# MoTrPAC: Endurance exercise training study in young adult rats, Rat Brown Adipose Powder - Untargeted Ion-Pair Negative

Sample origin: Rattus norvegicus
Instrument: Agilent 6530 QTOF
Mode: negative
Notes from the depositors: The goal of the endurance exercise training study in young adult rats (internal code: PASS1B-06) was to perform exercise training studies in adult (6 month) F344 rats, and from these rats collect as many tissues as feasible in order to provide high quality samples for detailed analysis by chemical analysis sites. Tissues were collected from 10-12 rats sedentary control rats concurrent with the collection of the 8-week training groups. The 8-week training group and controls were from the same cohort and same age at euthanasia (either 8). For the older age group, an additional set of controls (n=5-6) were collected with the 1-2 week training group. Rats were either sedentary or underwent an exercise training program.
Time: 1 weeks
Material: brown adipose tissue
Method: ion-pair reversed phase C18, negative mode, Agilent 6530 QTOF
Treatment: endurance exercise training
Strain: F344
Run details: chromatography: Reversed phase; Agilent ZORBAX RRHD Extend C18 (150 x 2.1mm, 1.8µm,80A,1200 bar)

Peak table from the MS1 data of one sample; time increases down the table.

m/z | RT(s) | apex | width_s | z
509.033 | 345 | 2.6e3 | 6 | -
107.036 | 345 | 2.5e3 | 3 | -
578.027 | 345 | 2.5e3 | 6 | -
462.032 | 345 | 2.5e3 | 6 | -
399.028 | 346 | 5.6e3 | 6 | 1
475.010 | 346 | 5.1e3 | 7 | 1
593.032 | 346 | 5.1e3 | 7 | 1
521.047 | 346 | 4.7e3 | 6 | 1
589.106 | 346 | 4.4e3 | 6 | -
669.015 | 346 | 3.0e3 | 7 | -
366.015 | 346 | 2.9e3 | 7 | -
349.015 | 347 | 5.4e3 | 4 | -
302.066 | 347 | 5.3e3 | 6 | -
384.026 | 347 | 4.6e3 | 8 | 1
464.031 | 347 | 2.6e3 | 7 | -
557.008 | 347 | 2.6e3 | 6 | -
397.032 | 347 | 2.5e3 | 7 | -
597.031 | 347 | 2.2e3 | 6 | -
434.989 | 348 | 3.0e3 | 7 | -
263.993 | 349 | 3.0e3 | 50 | -
471.105 | 349 | 2.8e3 | 9 | -
118.926 | 349 | 2.5e3 | 10 | -
365.920 | 350 | 3.8e3 | 8 | 1
234.977 | 352 | 7.1e3 | 7 | -
236.972 | 352 | 3.2e3 | 6 | -
102.976 | 353 | 6.3e3 | 9 | -
119.036 | 353 | 3.4e3 | 5 | -
321.964 | 353 | 2.8e3 | 6 | -
500.126 | 354 | 4.4e3 | 4 | -
228.946 | 354 | 3.3e3 | 5 | -
290.946 | 354 | 2.9e3 | 7 | -
308.099 | 355 | 1.1e4 | 5 | 1
437.070 | 355 | 5.7e3 | 3 | -
483.980 | 355 | 5.6e3 | 4 | 1
591.178 | 355 | 4.9e3 | 4 | -
455.080 | 355 | 4.4e3 | 4 | -
447.959 | 356 | 9.1e3 | 4 | -
185.013 | 356 | 7.7e3 | 5 | -
462.979 | 356 | 7.6e3 | 4 | -
406.077 | 356 | 7.5e3 | 3 | -
401.058 | 356 | 6.6e3 | 6 | 1
57.036 | 356 | 5.8e3 | 7 | -
383.047 | 356 | 5.2e3 | 7 | -
419.069 | 356 | 5.0e3 | 5 | -
759.726 | 356 | 4.7e3 | 5 | -
365.002 | 356 | 3.9e3 | 3 | -
888.632 | 357 | 9.9e3 | 3 | -
316.036 | 357 | 8.5e3 | 6 | -
680.045 | 357 | 6.7e3 | 6 | 1
737.744 | 357 | 5.1e3 | 3 | -
560.957 | 357 | 4.6e3 | 5 | -
790.656 | 357 | 4.2e3 | 4 | -
302.056 | 357 | 3.8e3 | 4 | -
163.026 | 357 | 3.2e3 | 7 | -
986.610 | 357 | 2.9e3 | 3 | -
772.875 | 357 | 2.9e3 | 4 | -
440.999 | 357 | 2.9e3 | 5 | -
512.833 | 357 | 2.8e3 | 5 | -
674.899 | 357 | 2.7e3 | 4 | -
637.771 | 357 | 2.4e3 | 3 | -
586.855 | 358 | 6.3e3 | 5 | -
101.026 | 358 | 4.5e3 | 5 | -
285.024 | 358 | 3.4e3 | 5 | -
448.818 | 358 | 3.2e3 | 7 | -
307.009 | 358 | 2.6e3 | 6 | -
722.989 | 358 | 2.3e3 | 5 | -
158.927 | 358 | 2.3e3 | 3 | -
196.952 | 358 | 2.3e3 | 5 | -
608.837 | 358 | 2.2e3 | 6 | -
618.162 | 359 | 6.6e3 | 5 | 1
510.860 | 359 | 6.0e3 | 6 | -
716.139 | 359 | 4.8e3 | 5 | -
642.775 | 359 | 4.0e3 | 6 | -
590.097 | 359 | 2.9e3 | 3 | -
216.929 | 360 | 1.2e4 | 9 | -
446.822 | 360 | 7.0e3 | 7 | -
728.796 | 360 | 6.8e3 | 6 | -
762.733 | 360 | 6.3e3 | 5 | -
544.798 | 360 | 4.6e3 | 6 | -
860.710 | 360 | 4.5e3 | 5 | -
800.004 | 360 | 3.6e3 | 7 | -
836.098 | 360 | 3.3e3 | 4 | -
198.918 | 360 | 3.2e3 | 10 | -
826.773 | 360 | 2.7e3 | 4 | -
1017.970 | 360 | 2.6e3 | 6 | -
897.982 | 360 | 2.2e3 | 7 | -
426.023 | 360 | 2.2e3 | 10 | -
842.737 | 361 | 9.8e3 | 6 | -
428.849 | 361 | 8.6e3 | 10 | -
388.066 | 361 | 6.9e3 | 5 | 1
322.827 | 361 | 4.3e3 | 5 | -
980.668 | 361 | 3.7e3 | 5 | -
664.757 | 361 | 3.4e3 | 7 | -
611.145 | 361 | 3.4e3 | 18 | 1
848.754 | 361 | 3.4e3 | 6 | -
319.827 | 361 | 3.1e3 | 4 | -
956.679 | 361 | 3.1e3 | 7 | -
336.887 | 361 | 3.0e3 | 14 | -
882.691 | 361 | 2.7e3 | 7 | -
330.873 | 361 | 2.6e3 | 10 | -
